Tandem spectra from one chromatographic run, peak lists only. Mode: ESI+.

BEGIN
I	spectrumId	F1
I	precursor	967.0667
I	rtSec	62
"mass/charge","Relative intensity (%)"
"229.9964","16"
"312.1540","6"
"353.4225","8"
"472.1732","5"
"525.8750","8"
"553.9553","8"
"560.8776","8"
"573.0082","11"
"574.7225","9"
"598.5776","13"
"627.7495","8"
"663.1014","8"
"667.1463","5"
"667.8961","8"
"671.1158","6"
"676.8802","6"
"693.1537","9"
"716.0848","9"
"727.6581","5"
"744.5925","7"
"759.7973","7"
"781.0944","6"
"800.7327","9"
"829.2416","6"
"899.9086","8"
"921.9382","6"
"922.0135","100"
"922.1891","8"
"922.4091","7"
"923.0117","44"
"923.4900","10"
"924.0214","8"
"925.0129","6"
"928.5651","8"
END

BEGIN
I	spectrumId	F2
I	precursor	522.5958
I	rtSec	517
"mass/charge","Relative intensity (%)"
"112.0445","8"
"119.0893","5"
"128.0774","5"
"140.0662","7"
"158.9897","5"
"162.9238","5"
"168.0972","6"
"170.9961","5"
"184.0700","6"
"208.1718","6"
"212.9658","7"
"219.1335","5"
"221.0888","7"
"223.1240","5"
"224.1169","6"
"226.0105","7"
"227.0816","7"
"227.1116","9"
"249.1329","6"
"256.2614","7"
"270.1010","6"
"277.1805","7"
"279.1630","5"
"287.1370","7"
"304.3471","6"
"306.0939","6"
"321.2337","5"
"350.9791","5"
"351.2585","6"
"359.1557","6"
"383.2731","7"
"389.2974","12"
"424.3389","6"
"435.4294","5"
"500.2398","6"
"522.5951","100"
END

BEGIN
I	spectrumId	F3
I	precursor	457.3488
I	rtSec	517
"mass/charge","Relative intensity (%)"
"86.1053","16"
"105.0698","12"
"116.0695","12"
"120.0783","13"
"121.0999","14"
"125.0317","10"
"132.1039","10"
"133.0996","13"
"139.1080","12"
"142.1654","11"
"151.0482","10"
"159.1176","13"
"177.1353","11"
"180.1802","14"
"183.0089","13"
"184.0781","12"
"199.0475","11"
"201.0550","11"
"214.1830","13"
"215.1790","12"
"241.9904","12"
"249.2238","12"
"270.2480","11"
"277.1573","12"
"286.3090","11"
"299.1401","11"
"307.2566","13"
"310.1169","10"
"311.2030","14"
"319.2567","12"
"352.3733","13"
"373.2295","16"
"413.2540","19"
"455.3253","11"
"455.5063","11"
"457.3497","100"
END

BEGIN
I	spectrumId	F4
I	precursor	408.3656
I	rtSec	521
"mass/charge","Relative intensity (%)"
"50.0787","15"
"86.0947","14"
"95.0842","19"
"100.9882","15"
"124.9992","26"
"125.0829","14"
"133.1066","9"
"135.1162","11"
"145.1149","11"
"149.0176","9"
"150.1043","11"
"155.0097","12"
"162.1029","10"
"175.0200","10"
"184.0719","100"
"185.0776","15"
"186.0766","14"
"188.1459","10"
"209.0303","13"
"215.1821","10"
"225.0315","9"
"228.2455","10"
"235.1714","13"
"245.2203","11"
"247.0853","9"
"247.2165","12"
"257.0960","10"
"264.2654","47"
"265.2714","12"
"266.2751","11"
"292.3105","10"
"318.2703","12"
"331.2661","11"
"335.1850","12"
"363.2360","13"
"368.4028","10"
END

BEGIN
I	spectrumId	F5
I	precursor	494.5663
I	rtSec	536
"mass/charge","Relative intensity (%)"
"85.0975","13"
"100.1093","13"
"129.0512","9"
"132.0995","9"
"139.0824","10"
"155.0148","9"
"183.1167","9"
"184.0718","12"
"191.1819","9"
"195.0826","12"
"195.1270","14"
"209.1138","11"
"226.1453","9"
"227.1478","10"
"230.1385","10"
"231.2556","8"
"242.2815","11"
"246.1521","10"
"263.1296","10"
"264.2788","12"
"268.3010","9"
"298.3434","11"
"311.3507","9"
"347.1284","9"
"361.2425","7"
"363.3120","14"
"401.3362","13"
"446.3318","10"
"449.3100","16"
"460.3490","7"
"478.5346","10"
"479.3017","9"
"492.3404","14"
"492.3933","8"
"492.5433","12"
"494.5639","100"
END

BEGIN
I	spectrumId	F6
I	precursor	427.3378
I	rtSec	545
"mass/charge","Relative intensity (%)"
"86.0942","18"
"90.0508","9"
"95.0861","9"
"107.0844","9"
"109.0973","18"
"109.1409","13"
"112.0487","7"
"117.0718","8"
"119.0892","6"
"123.1186","9"
"139.1408","6"
"147.1139","7"
"152.1496","7"
"156.0806","8"
"157.1030","6"
"160.0919","7"
"167.1064","7"
"167.1629","9"
"189.0029","7"
"189.1614","7"
"207.1320","6"
"217.9140","6"
"262.2272","7"
"293.2457","8"
"309.2739","8"
"315.2346","8"
"324.3269","12"
"325.3385","10"
"326.1304","7"
"349.3110","7"
"375.3274","10"
"383.2536","7"
"385.2916","6"
"397.3118","8"
"425.1336","6"
"427.3388","100"
END

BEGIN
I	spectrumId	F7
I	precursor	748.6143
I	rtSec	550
"mass/charge","Relative intensity (%)"
"97.0423","8"
"112.1162","7"
"124.9974","8"
"128.0797","9"
"132.1017","9"
"138.0510","14"
"161.0770","8"
"184.0732","100"
"185.0751","13"
"186.0806","8"
"204.0918","10"
"264.2641","23"
"279.0039","9"
"313.2757","9"
"322.2010","7"
"363.9639","8"
"382.0447","7"
"382.2623","7"
"389.3095","9"
"403.3935","8"
"405.2784","8"
"406.3349","7"
"419.3157","9"
"420.2055","10"
"421.2729","8"
"441.2855","8"
"454.4989","7"
"465.2966","7"
"580.3218","8"
"603.5288","11"
"604.5300","12"
"605.5378","8"
"608.5602","8"
"630.6172","10"
"746.9059","10"
"748.6190","13"
END

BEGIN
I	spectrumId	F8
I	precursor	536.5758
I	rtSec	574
"mass/charge","Relative intensity (%)"
"90.9775","15"
"93.0617","10"
"121.0978","11"
"124.0871","11"
"124.9362","11"
"125.1340","10"
"126.0942","14"
"138.0667","11"
"147.1092","10"
"151.1558","11"
"163.1498","11"
"184.0755","10"
"209.0965","10"
"213.9330","10"
"215.1763","10"
"225.1926","14"
"237.1479","11"
"254.2882","12"
"264.2652","11"
"267.1300","13"
"282.2794","12"
"282.2928","10"
"282.3144","17"
"284.2913","23"
"286.3131","12"
"299.3122","10"
"350.2573","12"
"351.9855","12"
"363.2550","10"
"401.3598","12"
"518.4263","11"
"520.5803","11"
"521.5948","13"
"533.3365","22"
"534.5629","11"
"536.5770","100"
END

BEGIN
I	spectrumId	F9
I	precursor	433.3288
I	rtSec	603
"mass/charge","Relative intensity (%)"
"83.0796","12"
"93.0656","9"
"95.0842","19"
"124.0873","11"
"125.0695","9"
"136.0722","8"
"150.0264","10"
"152.1202","9"
"169.0393","10"
"178.9976","8"
"180.0069","8"
"187.1085","9"
"197.1228","9"
"197.7904","9"
"209.1511","10"
"235.1989","9"
"247.0072","10"
"271.1411","8"
"321.1314","8"
"334.0833","9"
"343.1914","8"
"371.3963","10"
"389.3526","8"
"401.1378","9"
"401.2642","8"
"413.3432","11"
"415.0139","10"
"415.1467","32"
"416.1608","11"
"417.1630","12"
"417.3752","9"
"430.9738","10"
"431.1782","100"
"431.2549","9"
"431.3487","22"
"431.4248","19"
END

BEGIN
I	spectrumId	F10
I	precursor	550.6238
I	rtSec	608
"mass/charge","Relative intensity (%)"
"93.0656","13"
"95.0861","11"
"101.0696","13"
"124.0886","15"
"140.0686","13"
"142.0992","11"
"164.0779","12"
"184.0728","14"
"187.1030","15"
"213.1603","12"
"234.1939","12"
"254.2852","11"
"258.9543","12"
"266.2794","11"
"268.2943","13"
"270.2841","14"
"276.0466","12"
"282.2839","13"
"286.3092","17"
"318.1993","12"
"349.2275","13"
"361.3216","14"
"448.4211","12"
"489.4685","12"
"491.4848","11"
"493.5891","16"
"503.4463","13"
"505.3169","14"
"506.4316","11"
"506.5660","12"
"510.5691","12"
"536.1359","14"
"547.2531","11"
"547.3825","11"
"548.4021","11"
"550.6262","100"
END

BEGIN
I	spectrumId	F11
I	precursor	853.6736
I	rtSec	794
"mass/charge","Relative intensity (%)"
"86.0926","16"
"149.0252","16"
"164.9578","15"
"171.1369","14"
"184.0739","100"
"204.0847","11"
"207.9974","11"
"245.9933","16"
"294.9474","18"
"297.0199","17"
"310.9759","17"
"327.2270","18"
"353.8459","11"
"362.8125","13"
"417.9639","13"
"426.0492","12"
"432.3912","13"
"435.1360","13"
"443.0877","12"
"481.2190","15"
"548.3148","14"
"569.2189","13"
"572.2788","13"
"577.5200","22"
"578.5208","12"
"580.5574","12"
"611.3251","13"
"618.6256","12"
"670.6096","20"
"793.5624","12"
"794.5975","36"
"795.5994","33"
"796.6215","15"
"807.9623","12"
"834.4840","14"
"853.6714","68"
END

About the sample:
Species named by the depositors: Pseudomonas aeruginosa group
Acquired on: maXis
Material: sputum culture in artificial CF medium
Setting: pH 5
Data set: WinCF pH Experiments
Accession: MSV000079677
